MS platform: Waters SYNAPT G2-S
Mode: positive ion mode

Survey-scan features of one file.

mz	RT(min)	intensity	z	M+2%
264.099	0.17	4.0e2	-	-
118.001	0.17	5.1e2	-	-
283.122	0.18	3.4e2	-	-
125.025	0.18	3.4e2	-	-
391.222	0.18	3.2e2	-	-
116.021	0.18	3.4e2	-	-
338.080	0.19	3.6e2	-	-
281.141	0.19	5.0e2	-	-
867.287	0.19	4.8e2	1	-
920.776	0.19	4.0e2	-	-
444.164	0.20	3.9e2	-	-
273.232	0.20	3.2e2	-	-
161.059	0.20	7.1e2	-	-
293.076	0.20	5.7e2	-	-
180.995	0.20	4.4e2	-	-
1107.311	0.21	3.4e2	-	-
665.549	0.30	4.7e2	-	-
127.057	0.34	5.4e2	-	-
212.982	0.34	3.2e2	-	-
839.746	0.35	3.2e2	-	-
246.071	0.36	5.3e2	-	-
814.253	0.36	4.2e2	-	-
161.048	0.37	6.4e2	-	-
511.126	0.37	5.3e2	-	-
973.277	0.37	4.2e2	-	-
840.746	0.37	3.6e2	-	-
389.203	0.37	4.9e2	-	-
177.602	0.37	3.3e2	-	-
338.086	0.38	6.4e2	-	-
365.179	0.38	4.8e2	-	-
132.017	0.38	4.4e2	-	-
156.146	0.38	3.7e2	-	-
813.746	0.38	3.2e2	-	-
287.153	0.38	3.8e2	-	-
231.100	0.42	4.7e2	-	-
279.091	0.42	3.5e2	-	-
237.058	0.42	5.1e2	-	-
263.032	0.42	4.2e2	-	-
183.010	0.42	4.1e2	-	-
118.996	0.42	3.6e2	-	-
810.714	0.44	3.5e2	-	-
814.750	0.44	5.1e2	-	-
161.024	0.44	4.8e2	-	-
348.164	0.44	4.6e2	-	-
921.275	0.44	4.6e2	-	-
241.228	0.44	3.5e2	-	-
183.156	0.44	3.4e2	-	-
140.116	0.50	3.8e2	-	-
876.762	0.50	3.2e2	-	-
156.591	0.52	4.8e2	-	-
130.035	0.52	4.5e2	-	-
946.790	0.52	3.9e2	-	-
264.052	0.52	3.9e2	-	-
953.793	0.52	3.5e2	-	-
814.246	0.54	5.1e2	-	-
551.610	0.54	4.5e2	-	-
457.174	0.54	4.3e2	-	-
193.065	0.54	3.3e2	-	-
133.061	0.55	3.8e2	-	-
473.376	0.55	3.7e2	-	-
848.734	0.58	3.5e2	-	-
305.076	0.59	4.5e2	-	-
333.320	0.60	5.9e2	-	-
840.746	0.60	3.4e2	-	-
251.066	0.60	5.8e2	-	-
301.274	0.61	5.0e2	-	-
361.352	0.61	3.5e2	-	-
920.276	0.61	4.8e2	-	-
220.009	0.61	4.3e2	-	-
947.787	0.61	3.6e2	-	-
132.017	0.65	6.6e2	-	-
389.116	0.65	3.6e2	-	-
351.102	0.65	6.8e2	-	-
298.140	0.65	3.5e2	-	-
325.129	0.66	4.4e2	-	-
157.092	0.66	3.5e2	-	-
263.031	0.66	4.3e2	-	-
365.174	0.66	3.6e2	-	-
213.165	0.66	3.6e2	-	-
251.073	0.66	3.5e2	-	-
322.134	0.69	3.7e2	-	-
467.189	0.69	3.3e2	-	-
365.207	0.76	6.1e2	-	-
461.128	0.76	4.4e2	-	-
329.305	0.77	4.7e2	-	-
179.049	0.77	3.4e2	-	-
183.156	0.77	3.2e2	-	-
325.135	0.78	3.6e2	-	-
264.098	0.81	3.2e2	-	-
921.279	0.82	4.5e2	-	-
321.154	0.82	3.7e2	-	-
204.062	0.82	3.4e2	-	-
214.084	0.82	3.3e2	-	-
192.073	0.83	6.9e2	-	-
411.095	0.83	6.5e2	-	-
473.378	0.83	4.2e2	-	-
156.082	0.83	3.7e2	-	-
127.057	0.83	3.7e2	-	-
382.130	0.83	3.2e2	-	-
195.155	0.83	5.7e2	-	-
868.279	0.83	5.2e2	-	-
511.126	0.83	4.1e2	-	-
945.779	0.83	3.3e2	-	-
948.283	0.83	3.3e2	-	-
946.782	0.86	4.8e2	-	-
457.176	0.86	4.4e2	-	-
171.145	0.86	3.8e2	-	-
251.066	0.88	5.9e2	-	-
813.249	0.88	4.5e2	-	-
172.160	0.88	3.4e2	-	-
668.229	0.89	7.0e2	-	-
361.177	0.89	5.5e2	-	-
947.776	0.89	5.1e2	-	-
133.062	0.89	4.9e2	-	-
259.105	0.89	4.1e2	-	-
219.080	0.89	4.0e2	-	-
151.113	0.89	3.9e2	-	-
325.131	0.89	3.8e2	-	-
429.103	0.89	6.8e2	1	-
656.218	0.89	6.2e2	-	-
280.128	0.89	4.1e2	-	-
118.995	0.89	3.3e2	-	-
140.116	0.98	4.3e2	-	-
238.019	1.00	4.3e2	-	-
668.239	1.00	4.2e2	-	-
974.274	1.00	3.4e2	-	-
259.103	1.02	6.2e2	-	-
814.245	1.02	4.2e2	-	-
351.102	1.03	5.6e2	-	-
447.109	1.03	6.1e2	-	-
156.592	1.03	4.6e2	-	-
824.730	1.03	3.9e2	-	-
348.181	1.03	3.8e2	-	-
669.235	1.03	3.8e2	-	-
231.058	1.03	3.4e2	-	-
348.171	1.05	5.2e2	-	-
867.268	1.05	4.6e2	-	-
118.000	1.06	7.1e2	-	-
389.206	1.06	5.0e2	-	-
148.079	1.06	3.4e2	-	-
947.283	1.07	4.3e2	-	-
850.745	1.10	3.8e2	-	-
157.094	1.10	3.7e2	-	-
275.098	1.11	4.4e2	-	-
165.604	1.11	4.3e2	-	-
129.100	1.11	3.6e2	-	-
304.290	1.11	3.4e2	-	-
1080.809	1.11	3.2e2	-	-
919.278	1.11	4.9e2	1	-
697.258	1.11	4.7e2	-	-
142.036	1.11	4.6e2	-	-
177.070	1.11	3.7e2	-	-
138.100	1.11	3.4e2	-	-
194.974	1.17	6.0e2	-	-
382.127	1.17	4.8e2	-	-
264.098	1.17	4.0e2	-	-
813.247	1.17	4.0e2	-	-
213.094	1.17	3.7e2	-	-
323.129	1.17	3.7e2	-	-
876.754	1.20	3.6e2	-	-
921.274	1.20	3.3e2	-	-
360.352	1.22	6.8e2	-	-
269.107	1.22	3.4e2	-	-
377.209	1.22	5.9e2	-	-
945.771	1.22	4.4e2	-	-
348.163	1.22	4.4e2	-	-
264.052	1.22	4.0e2	-	-
391.222	1.22	3.6e2	-	-
250.996	1.23	6.0e2	-	-
268.258	1.23	4.6e2	-	-
97.075	1.23	4.0e2	-	-
366.171	1.23	3.4e2	-	-
305.076	1.23	3.4e2	-	-
309.136	1.23	3.3e2	-	-
796.699	1.23	3.3e2	-	-
183.009	1.28	4.2e2	-	-
231.100	1.28	6.6e2	-	-
80.981	1.28	3.2e2	-	-
444.162	1.28	6.0e2	-	-
1079.312	1.28	4.4e2	-	-
86.060	1.28	3.7e2	-	-
946.786	1.28	3.2e2	-	-
338.085	1.29	6.7e2	-	-
467.189	1.29	4.6e2	-	-
276.279	1.29	3.3e2	-	-
127.019	1.32	6.4e2	-	-
132.017	1.32	6.2e2	-	-
214.083	1.32	4.3e2	-	-
389.113	1.33	4.3e2	-	-
211.149	1.33	3.5e2	-	-
97.075	1.33	3.2e2	-	-
161.050	1.34	7.1e2	-	-
233.235	1.34	4.2e2	-	-
840.751	1.34	3.6e2	-	-
389.206	1.34	4.5e2	-	-
371.105	1.34	3.7e2	-	-
157.090	1.34	3.7e2	-	-
323.170	1.34	3.5e2	-	-
127.057	1.34	3.4e2	-	-
219.081	1.34	3.4e2	-	-
665.550	1.34	5.3e2	-	-
656.221	1.34	4.7e2	-	-
151.020	1.34	4.1e2	-	-
947.276	1.34	4.0e2	-	-
220.007	1.34	3.8e2	-	-
329.305	1.34	3.4e2	-	-
325.126	1.34	3.3e2	-	-
824.726	1.37	3.7e2	-	-
839.748	1.37	3.2e2	-	-
293.077	1.40	4.5e2	-	-
365.177	1.40	4.4e2	-	-
156.591	1.40	4.1e2	-	-
461.128	1.40	3.3e2	-	-
165.604	1.41	4.6e2	-	-
255.027	1.41	4.3e2	-	-
93.999	1.45	4.6e2	-	-
947.777	1.45	3.6e2	-	-
1105.813	1.45	3.5e2	-	-
335.169	1.45	3.2e2	-	-
83.060	1.45	3.2e2	-	-
404.315	1.45	3.2e2	-	-
462.317	1.46	6.2e2	-	-
814.247	1.46	4.1e2	-	-
322.134	1.46	3.6e2	-	-
697.257	1.49	4.1e2	-	-
213.165	1.49	3.6e2	-	-
348.181	1.50	4.8e2	-	-
150.028	1.50	4.0e2	-	-
868.279	1.50	3.2e2	-	-
371.106	1.51	4.3e2	-	-
348.166	1.51	3.9e2	-	-
821.253	1.51	3.5e2	-	-
206.130	1.51	3.2e2	-	-
363.192	1.54	4.6e2	-	-
275.096	1.55	3.6e2	-	-
948.275	1.55	3.4e2	-	-
458.173	1.55	3.2e2	-	-
117.999	1.56	6.7e2	-	-
354.156	1.56	6.1e2	-	-
325.130	1.56	5.4e2	-	-
96.994	1.56	4.3e2	-	-
250.996	1.56	4.2e2	-	-
148.078	1.56	3.5e2	-	-
116.021	1.57	4.8e2	-	-
280.130	1.57	4.0e2	-	-
448.115	1.57	3.9e2	-	-
171.145	1.57	3.2e2	-	-
213.073	1.58	5.3e2	-	-
920.278	1.58	4.4e2	2	-
125.025	1.58	3.6e2	-	-
973.276	1.58	3.3e2	-	-
876.751	1.58	3.2e2	-	-
347.174	1.64	3.8e2	-	-
1053.813	1.64	3.5e2	-	-
395.045	1.67	4.7e2	-	-
382.125	1.67	4.0e2	-	-
354.097	1.67	3.2e2	-	-
161.048	1.68	5.8e2	-	-
214.083	1.68	4.6e2	-	-
389.208	1.68	4.4e2	-	-
348.163	1.68	4.1e2	-	-
375.192	1.68	4.0e2	-	-
305.077	1.68	4.0e2	-	-
114.005	1.68	3.2e2	-	-
136.012	1.69	4.3e2	-	-
238.103	1.72	6.0e2	-	-
946.780	1.72	5.2e2	-	-
168.994	1.73	6.2e2	-	-
822.715	1.73	4.1e2	-	-
407.218	1.73	3.6e2	-	-
211.150	1.73	3.4e2	-	-
135.570	1.74	6.6e2	-	-
275.098	1.74	4.3e2	-	-
87.025	1.74	4.1e2	-	-
180.993	1.74	3.9e2	-	-
85.076	1.75	5.2e2	-	-
697.262	1.75	3.3e2	-	-
251.072	1.79	7.2e2	-	-
117.999	1.79	7.0e2	-	-
348.181	1.79	5.5e2	-	-
148.079	1.79	4.1e2	-	-
796.698	1.79	3.9e2	-	-
178.052	1.80	5.4e2	-	-
511.126	1.80	3.6e2	-	-
365.173	1.80	4.3e2	-	-
195.008	1.80	4.1e2	-	-
220.986	1.80	3.4e2	-	-
659.172	1.81	5.5e2	-	-
118.995	1.81	3.8e2	-	-
322.131	1.81	3.3e2	-	-
130.131	1.86	7.2e2	-	-
246.072	1.86	4.5e2	-	-
366.191	1.86	3.2e2	-	-
448.116	1.89	3.2e2	-	-
192.072	1.89	6.1e2	-	-
183.009	1.89	4.8e2	-	-
321.136	1.89	4.5e2	-	-
154.130	1.89	4.1e2	-	-
1080.308	1.89	3.5e2	-	-
183.156	1.89	3.4e2	-	-
485.201	1.90	5.2e2	-	-
238.019	1.90	3.9e2	-	-
919.277	1.90	3.9e2	-	-
213.164	1.91	3.3e2	-	-
283.122	1.92	3.6e2	-	-
377.206	1.99	7.1e2	-	-
161.023	1.99	5.9e2	-	-
919.777	1.99	4.0e2	-	-
444.163	2.08	4.5e2	-	-
365.207	2.11	5.1e2	-	-
197.171	2.11	3.6e2	-	-
97.075	2.15	3.9e2	-	-
268.255	2.18	5.8e2	-	-
251.070	2.18	4.9e2	-	-
132.017	2.18	7.1e2	-	-
473.379	2.18	5.0e2	-	-
305.076	2.18	3.6e2	-	-
375.191	2.18	3.5e2	-	-
211.149	2.19	3.2e2	-	-
317.076	2.19	6.9e2	-	-
365.173	2.19	5.0e2	-	-
213.090	2.22	5.4e2	-	-
158.036	2.22	4.5e2	-	-
152.116	2.22	3.5e2	-	-
220.008	2.22	3.2e2	-	-
85.075	2.22	4.8e2	-	-
407.216	2.22	4.1e2	-	-
444.158	2.22	7.2e2	-	-
411.094	2.22	7.1e2	-	-
866.266	2.22	4.6e2	-	-
157.142	2.22	4.2e2	-	-
275.097	2.22	3.3e2	-	-
170.125	2.23	5.4e2	-	-
338.082	2.23	5.3e2	-	-
391.222	2.23	4.8e2	-	-
79.984	2.23	4.5e2	-	-
264.053	2.23	3.8e2	-	-
354.095	2.23	3.4e2	-	-
343.286	2.23	3.3e2	-	-
132.099	2.23	5.4e2	-	-
118.001	2.23	5.0e2	-	-
304.286	2.23	3.6e2	-	-
336.146	2.23	3.5e2	-	-
114.005	2.23	3.4e2	-	-
867.283	2.24	6.9e2	-	-
485.199	2.24	6.8e2	-	-
425.133	2.24	5.9e2	-	-
238.019	2.24	5.2e2	-	-
457.174	2.24	3.6e2	-	-
226.195	2.24	3.6e2	-	-
231.103	2.24	3.4e2	-	-
265.042	2.25	6.2e2	-	-
325.185	2.25	3.5e2	-	-
195.008	2.25	3.4e2	-	-
140.116	2.31	4.8e2	-	-
919.278	2.31	3.8e2	-	-
157.092	2.31	3.7e2	-	-
120.011	2.34	5.6e2	-	-
214.086	2.37	4.2e2	-	-
920.778	2.37	4.0e2	-	-
182.185	2.37	3.3e2	-	-
550.610	2.40	5.3e2	-	-
659.172	2.40	5.0e2	-	-
656.226	2.40	4.7e2	-	-
231.100	2.40	3.9e2	-	-
425.136	2.40	3.7e2	-	-
388.326	2.40	3.6e2	-	-
165.604	2.40	5.0e2	-	-
463.090	2.40	4.1e2	-	-
868.279	2.40	3.5e2	-	-
246.071	2.41	6.7e2	-	-
368.170	2.41	3.7e2	-	-
697.257	2.41	3.5e2	-	-
389.206	2.41	7.1e2	-	-
381.202	2.41	5.0e2	-	-
921.275	2.41	3.5e2	-	-
668.228	2.42	5.5e2	-	-
121.030	2.42	4.8e2	-	-
213.018	2.42	4.7e2	-	-
264.101	2.42	4.2e2	-	-
365.177	2.43	4.4e2	-	-
231.060	2.43	3.6e2	-	-
411.095	2.46	6.7e2	-	-
96.995	2.46	3.9e2	-	-
264.051	2.46	3.3e2	-	-
127.019	2.46	6.6e2	-	-
407.215	2.46	5.2e2	-	-
120.009	2.46	5.1e2	-	-
238.195	2.46	4.5e2	-	-
659.175	2.46	4.5e2	-	-
182.186	2.46	4.1e2	-	-
669.236	2.46	4.0e2	-	-
220.987	2.46	3.4e2	-	-
338.086	2.47	6.2e2	-	-
116.021	2.47	3.9e2	-	-
305.075	2.47	3.5e2	-	-
170.126	2.47	3.4e2	-	-
129.100	2.47	3.3e2	-	-
822.710	2.47	3.7e2	-	-
425.137	2.47	3.2e2	-	-
